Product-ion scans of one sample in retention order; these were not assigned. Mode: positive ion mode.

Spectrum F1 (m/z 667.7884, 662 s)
tall: 667.790. short: 619.407	506.349	505.332	467.805	447.291	438.291	409.269	380.747	117.093.

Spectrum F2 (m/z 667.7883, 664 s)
tall: 667.788. short: 621.420	525.358	505.332	467.311	447.293	409.266	389.249	380.242	313.197.

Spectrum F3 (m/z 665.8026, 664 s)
tall: 663.479	621.428	563.379	505.335	496.329	447.296	409.771	409.268	389.252	380.247.

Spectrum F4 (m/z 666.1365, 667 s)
tall: 563.380	447.294	438.284	380.243. medium: 506.342	505.333	467.814	467.305	409.270	389.252.

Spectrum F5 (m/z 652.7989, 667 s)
tall: 337.104. medium: 338.106	137.107	117.092	108.087. short: 621.424	505.331	233.174	175.130	157.121.

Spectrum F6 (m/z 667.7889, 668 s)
tall: 667.789. short: 621.418	563.380	525.349	505.334	467.307	447.290	438.290	409.265	389.251.

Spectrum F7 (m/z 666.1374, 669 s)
tall: 621.420	563.377	505.331	496.327	467.310	447.297	438.789	438.287	409.264	389.248.

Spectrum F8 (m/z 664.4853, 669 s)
tall: 621.417	563.380	505.338	496.329	467.307	447.290	438.789	438.291	409.267	380.249.

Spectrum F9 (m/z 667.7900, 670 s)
tall: 667.789. short: 621.418	563.378	506.340	505.336	496.331	447.295	438.286	409.267	389.248.

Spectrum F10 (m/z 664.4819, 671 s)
tall: 621.424	525.352	505.340	496.329	467.310	447.291	438.288	409.266	389.250	117.092.

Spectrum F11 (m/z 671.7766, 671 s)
tall: 668.457	668.123. medium: 669.130	668.791. short: 669.468	669.422	668.370	667.787	621.420	286.884.

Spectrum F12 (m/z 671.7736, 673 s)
tall: 668.459	668.122. medium: 669.126	668.792	667.789. short: 669.450	667.455	288.879	286.886	174.072.

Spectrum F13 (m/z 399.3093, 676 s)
tall: 399.308. medium: 115.965. short: 353.688	353.180	352.674	344.657	248.069	147.119	133.974	116.970.

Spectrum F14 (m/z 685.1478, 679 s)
tall: 679.459	621.419	563.374	496.829	467.302	438.291	409.774	380.246	337.106	117.092.

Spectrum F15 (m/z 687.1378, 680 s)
tall: 687.136. short: 679.456	621.428	525.358	467.308	447.293	438.291	409.266	389.252	380.243.

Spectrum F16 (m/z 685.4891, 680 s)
tall: 679.457	621.425	505.336	496.828	467.308	447.296	438.297	409.258	389.252	175.131.

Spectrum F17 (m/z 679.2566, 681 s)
tall: 365.135. medium: 677.411	676.786	409.770	409.261	366.141	338.110	337.104. short: 438.289	389.253.

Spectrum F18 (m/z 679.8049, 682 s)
tall: 365.136	337.107. medium: 563.380	505.336	496.334	467.307	447.299	438.286	389.247	366.140.

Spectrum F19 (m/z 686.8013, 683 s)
tall: 686.801. short: 679.457	621.418	505.335	467.310	447.292	438.292	409.266	389.248	380.247.

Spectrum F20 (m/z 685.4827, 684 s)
tall: 679.460	621.420	563.376	496.327	467.307	447.293	438.286	409.266	389.253	380.245.

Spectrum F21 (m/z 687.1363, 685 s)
tall: 687.136. short: 679.461	505.335	496.330	467.305	447.291	438.286	409.266	380.242	117.090.

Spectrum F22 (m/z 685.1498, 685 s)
tall: 621.421	525.352	505.336	496.330	467.313	447.295	438.290	409.266	389.250	380.247.

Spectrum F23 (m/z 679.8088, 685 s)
tall: 365.135	337.103. medium: 621.417	505.339	467.307	447.293	438.287	409.267	380.247	366.138.

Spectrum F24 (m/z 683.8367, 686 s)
tall: 679.458	621.420	525.349	505.334	496.832	467.310	447.291	438.289	389.253	117.090.

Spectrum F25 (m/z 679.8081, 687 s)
tall: 365.135	337.103. medium: 505.331	467.309	447.294	438.289	409.271	389.250	366.139	117.092.

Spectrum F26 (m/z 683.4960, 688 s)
tall: 679.461	621.420	563.376	505.334	467.310	447.292	438.794	438.286	409.267	389.249.

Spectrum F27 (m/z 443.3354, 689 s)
tall: 443.336. medium: 441.321. short: 399.235	389.172	179.066.

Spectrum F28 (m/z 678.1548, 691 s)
tall: 365.137	337.105. medium: 496.328	467.313	447.296	438.285	409.270	380.245	366.140	117.090.

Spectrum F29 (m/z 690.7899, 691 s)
tall: 687.803	687.470	687.135. medium: 688.139. short: 688.473	686.806.

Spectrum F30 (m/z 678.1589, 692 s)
tall: 365.137. medium: 505.333	496.336	447.296	438.286	409.267	389.245	380.246	366.141	337.104.

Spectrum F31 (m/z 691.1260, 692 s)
tall: 687.805	687.471. medium: 688.470	688.136	687.134. short: 688.813	679.455	621.424	563.379	203.091.

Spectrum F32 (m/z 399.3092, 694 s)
tall: 399.308. medium: 115.964. short: 353.964	149.986	133.973.

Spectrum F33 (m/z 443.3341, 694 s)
tall: 443.334. short: 399.248	389.169.

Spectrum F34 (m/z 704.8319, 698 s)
tall: 365.138. medium: 679.465	621.424	505.345	467.307	447.291	438.288	409.267	380.254	117.092.

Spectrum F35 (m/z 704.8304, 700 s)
tall: 365.136. medium: 679.466	525.355	505.330	496.329	467.821	447.292	438.291	389.252	366.139.

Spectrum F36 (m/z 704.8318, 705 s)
tall: 679.458	505.333	496.329	467.306	447.296	438.291	409.268	365.135. medium: 563.380	380.246.

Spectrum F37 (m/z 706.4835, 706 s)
tall: 706.483. medium: 365.138. short: 679.458	505.335	496.329	467.813	467.311	447.293	438.291	409.265.

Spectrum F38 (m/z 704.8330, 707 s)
tall: 505.336	496.331	467.309	409.267	365.137. medium: 679.465	621.415	563.377	447.292	438.287.

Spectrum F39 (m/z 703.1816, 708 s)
tall: 679.459	554.374	505.333	467.309	447.291	438.288	409.267	389.251	380.245	365.136.

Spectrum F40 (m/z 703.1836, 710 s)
tall: 679.462	621.413	496.332	467.309	447.294	438.287	409.262	380.246	365.139	175.133.

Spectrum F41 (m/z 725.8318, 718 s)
tall: 725.831. short: 496.336	467.312	447.292	438.284	409.782.

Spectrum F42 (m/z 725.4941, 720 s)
tall: 725.495. medium: 467.314. short: 525.350	505.340	496.329	447.292	409.769	157.103.

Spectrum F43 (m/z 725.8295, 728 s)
tall: 725.830. short: 554.872	525.351	496.330	467.308	447.305	438.287	409.270	380.239	215.147.

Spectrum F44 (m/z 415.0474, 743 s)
tall: 149.059. medium: 283.023	238.999	212.986	150.982	150.062	105.034. short: 230.992	195.010	168.995.

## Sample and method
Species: Homo sapiens
MS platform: maXis
Study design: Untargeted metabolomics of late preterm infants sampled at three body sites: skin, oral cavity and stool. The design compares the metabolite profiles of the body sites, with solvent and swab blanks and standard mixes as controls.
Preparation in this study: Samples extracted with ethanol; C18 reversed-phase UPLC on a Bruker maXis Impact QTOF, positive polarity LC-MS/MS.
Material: skin swab
Method: C18 RP-UPLC maXis Impact positive mode
Clinical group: healthy late preterm infant
